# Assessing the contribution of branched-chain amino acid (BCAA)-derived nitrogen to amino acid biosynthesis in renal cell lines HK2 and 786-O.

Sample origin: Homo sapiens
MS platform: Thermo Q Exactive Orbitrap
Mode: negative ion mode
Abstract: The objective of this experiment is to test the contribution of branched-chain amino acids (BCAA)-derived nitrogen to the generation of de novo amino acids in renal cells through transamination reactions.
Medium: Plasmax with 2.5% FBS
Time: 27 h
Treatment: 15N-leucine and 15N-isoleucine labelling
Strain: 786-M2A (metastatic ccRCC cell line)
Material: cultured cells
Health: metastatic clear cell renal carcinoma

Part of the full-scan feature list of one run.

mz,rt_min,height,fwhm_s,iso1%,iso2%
127.897,1.42,2.2e5,36,-,-
509.287,1.42,2.0e5,9,20,-
297.243,1.42,2.0e5,12,-,-
726.543,1.42,1.7e5,13,46,-
314.077,1.42,1.4e5,13,-,-
337.053,1.42,1.3e5,9,-,-
305.215,1.42,1.3e5,9,-,-
136.863,1.42,1.1e5,18,-,-
219.166,1.42,9.8e4,67,-,-
303.232,1.42,8.6e4,8,-,-
345.227,1.42,8.5e4,10,-,-
328.230,1.42,8.3e4,6,-,-
728.556,1.42,8.2e4,14,-,-
305.248,1.42,7.4e4,9,-,-
354.246,1.42,7.2e4,8,-,-
727.441,1.42,5.3e4,6,-,-
356.262,1.42,5.2e4,8,-,-
329.248,1.42,5.1e4,7,-,-
313.078,1.44,7.5e5,10,-,-
744.552,1.44,4.0e5,13,47,-
716.522,1.44,3.8e5,14,40,11
714.507,1.44,3.3e5,13,43,-
671.416,1.44,3.0e5,9,49,15
740.523,1.44,2.9e5,12,37,-
720.496,1.44,2.5e5,12,45,-
269.130,1.44,2.4e5,9,29,-
687.410,1.44,2.0e5,9,44,-
379.154,1.44,1.9e5,10,24,-
241.216,1.44,1.8e5,12,-,-
284.222,1.44,1.8e5,9,-,-
141.923,1.44,1.7e5,45,-,-
257.175,1.44,1.5e5,9,-,-
738.505,1.44,1.3e5,12,-,-
269.248,1.44,1.3e5,12,-,-
253.216,1.44,1.2e5,10,-,-
315.074,1.44,1.1e5,10,-,-
327.232,1.44,1.1e5,9,-,-
685.394,1.44,9.6e4,9,-,-
669.399,1.44,9.5e4,9,-,-
295.154,1.44,9.5e4,10,-,-
728.523,1.44,9.4e4,12,-,-
371.065,1.44,8.9e4,13,-,-
223.797,1.44,8.0e4,39,-,-
285.206,1.44,8.0e4,17,-,-
312.075,1.44,7.8e4,6,-,-
697.479,1.44,7.7e4,14,-,-
389.254,1.44,7.2e4,8,-,-
457.207,1.44,7.2e4,16,-,-
389.138,1.44,6.7e4,8,-,-
225.222,1.44,6.7e4,9,-,-
329.233,1.44,5.5e4,12,-,-
703.404,1.44,5.1e4,6,-,-
227.201,1.46,6.7e5,10,16,-
277.180,1.46,5.1e5,9,21,-
132.867,1.46,3.9e5,25,-,-
599.357,1.46,3.0e5,12,39,-
699.495,1.46,2.8e5,16,47,-
673.480,1.46,2.3e5,17,41,-
420.144,1.46,2.1e5,13,30,-
307.154,1.46,1.6e5,12,-,-
299.258,1.46,1.5e5,12,-,-
653.405,1.46,1.5e5,12,56,-
645.449,1.46,1.5e5,14,42,-
271.227,1.46,1.2e5,13,-,-
447.063,1.46,1.1e5,10,-,-
688.491,1.46,8.6e4,12,-,-
698.512,1.46,8.5e4,14,-,-
241.086,1.46,8.1e4,7,-,-
730.537,1.46,7.6e4,18,-,-
301.201,1.46,7.5e4,9,-,-
495.259,1.46,7.1e4,8,-,-
291.079,1.46,6.9e4,5,-,-
418.128,1.46,6.8e4,12,-,-
311.222,1.46,5.2e4,8,-,-
311.099,1.46,5.2e4,10,-,-
279.232,1.46,5.1e4,9,-,-
309.170,1.48,6.3e5,9,21,-
199.170,1.48,5.8e5,13,12,-
365.138,1.48,5.3e5,10,19,-
349.144,1.48,3.5e5,10,23,-
402.133,1.48,2.7e5,12,24,-
357.148,1.48,2.6e5,10,31,-
671.464,1.48,2.3e5,14,47,-
374.138,1.48,1.8e5,10,-,-
295.133,1.48,1.4e5,8,-,-
363.159,1.48,1.2e5,10,-,-
279.160,1.48,1.0e5,14,-,-
373.143,1.48,8.9e4,17,-,-
269.211,1.48,8.4e4,9,-,-
195.069,1.48,7.5e4,8,-,-
315.253,1.48,7.1e4,8,-,-
255.123,1.48,7.0e4,16,-,-
367.284,1.48,7.0e4,10,-,-
258.152,1.48,6.3e4,5,-,-
323.149,1.48,6.3e4,13,-,-
271.118,1.48,6.0e4,22,-,-
197.154,1.48,5.9e4,9,-,-
311.150,1.48,5.5e4,8,-,-
643.433,1.48,5.4e4,16,-,-
391.155,1.48,5.3e4,22,-,-
269.139,1.50,6.1e5,9,13,-
223.028,1.50,4.5e5,16,-,-
134.864,1.50,2.2e5,31,-,-
240.058,1.50,2.2e5,14,-,-
372.159,1.50,2.1e5,16,28,-
524.298,1.50,1.9e5,10,26,-
325.165,1.50,1.7e5,12,-,-
373.044,1.50,1.6e5,10,-,-
244.137,1.50,1.4e5,9,-,-
209.154,1.50,1.4e5,9,-,-
247.169,1.50,1.2e5,14,-,-
298.071,1.50,9.5e4,8,-,-
223.109,1.50,8.9e4,18,-,-
285.134,1.50,8.5e4,13,-,-
361.150,1.50,8.0e4,5,-,-
236.105,1.50,7.9e4,19,-,-
381.191,1.50,7.4e4,8,-,-
558.319,1.50,7.2e4,8,-,-
257.139,1.50,7.0e4,18,-,-
341.160,1.50,6.6e4,17,-,-
195.138,1.50,6.5e4,13,-,-
251.128,1.50,6.1e4,16,-,-
281.117,1.50,5.2e4,5,-,-
552.272,1.53,6.7e5,10,33,-
253.144,1.53,4.7e5,8,14,-
554.288,1.53,4.3e5,10,30,-
506.287,1.53,3.4e5,9,33,-
425.217,1.53,3.4e5,10,22,-
114.936,1.53,2.9e5,100,-,-
735.529,1.53,2.3e5,10,65,23
597.303,1.53,2.1e5,9,27,-
599.320,1.53,2.0e5,10,37,-
209.094,1.53,1.9e5,8,-,-
530.288,1.53,1.8e5,9,30,-
211.133,1.53,1.8e5,13,-,-
241.056,1.53,1.6e5,14,-,-
429.079,1.53,1.5e5,17,30,-
556.303,1.53,1.5e5,10,-,-
207.138,1.53,1.3e5,14,-,-
526.257,1.53,1.2e5,9,-,-
423.238,1.53,1.1e5,10,-,-
530.323,1.53,1.1e5,13,-,-
421.240,1.53,1.0e5,9,-,-
324.290,1.53,9.7e4,10,-,-
305.175,1.53,9.6e4,27,-,-
616.470,1.53,9.4e4,10,-,-
498.288,1.53,7.2e4,9,-,-
221.800,1.53,7.2e4,23,-,-
327.180,1.53,7.2e4,19,-,-
224.027,1.53,6.9e4,16,-,-
522.282,1.53,6.5e4,8,-,-
648.424,1.53,6.3e4,5,-,-
314.103,1.53,5.9e4,7,-,-
467.264,1.53,5.8e4,12,-,-
621.303,1.53,5.5e4,9,-,-
231.174,1.53,5.3e4,10,-,-
328.119,1.53,5.1e4,5,-,-
427.233,1.55,6.1e5,9,23,-
443.227,1.55,3.2e5,12,24,-
249.031,1.55,2.8e5,8,-,-
221.154,1.55,2.7e5,13,-,-
409.222,1.55,2.4e5,10,21,-
359.164,1.55,2.2e5,13,32,-
528.308,1.55,2.0e5,10,33,-
223.133,1.55,1.6e5,25,-,-
235.133,1.55,1.4e5,9,-,-
299.025,1.55,1.1e5,16,-,-
429.249,1.55,8.6e4,5,-,-
413.217,1.55,7.9e4,10,-,-
328.155,1.55,6.3e4,23,-,-
710.423,1.55,6.2e4,9,-,-
474.233,1.57,6.0e5,13,28,-
526.293,1.57,5.4e5,10,35,-
135.066,1.57,5.2e5,10,-,-
431.219,1.57,5.0e5,12,30,35
464.313,1.57,4.0e5,10,27,-
502.294,1.57,2.7e5,10,33,-
462.298,1.57,2.1e5,10,32,-
490.228,1.57,1.9e5,12,28,-
291.159,1.57,1.4e5,13,-,-
447.214,1.57,1.2e5,12,-,-
451.150,1.57,1.1e5,42,-,-
633.374,1.57,1.0e5,17,57,-
459.222,1.57,1.0e5,9,-,-
610.335,1.57,7.4e4,10,-,-
415.233,1.57,5.7e4,8,-,-
463.210,1.57,5.4e4,8,-,-
233.190,1.57,5.3e4,10,-,-
506.323,1.57,5.3e4,5,-,-
478.293,1.59,8.1e5,9,26,-
584.356,1.59,2.9e5,10,28,-
480.309,1.59,2.9e5,12,29,-
498.261,1.59,1.9e5,9,28,-
238.108,1.59,1.5e5,26,-,-
355.064,1.59,1.5e5,26,-,-
477.166,1.59,1.0e5,16,-,-
300.087,1.59,9.6e4,18,-,-
330.171,1.59,8.4e4,26,-,-
475.169,1.59,8.3e4,18,-,-
151.076,1.59,6.5e4,23,-,-
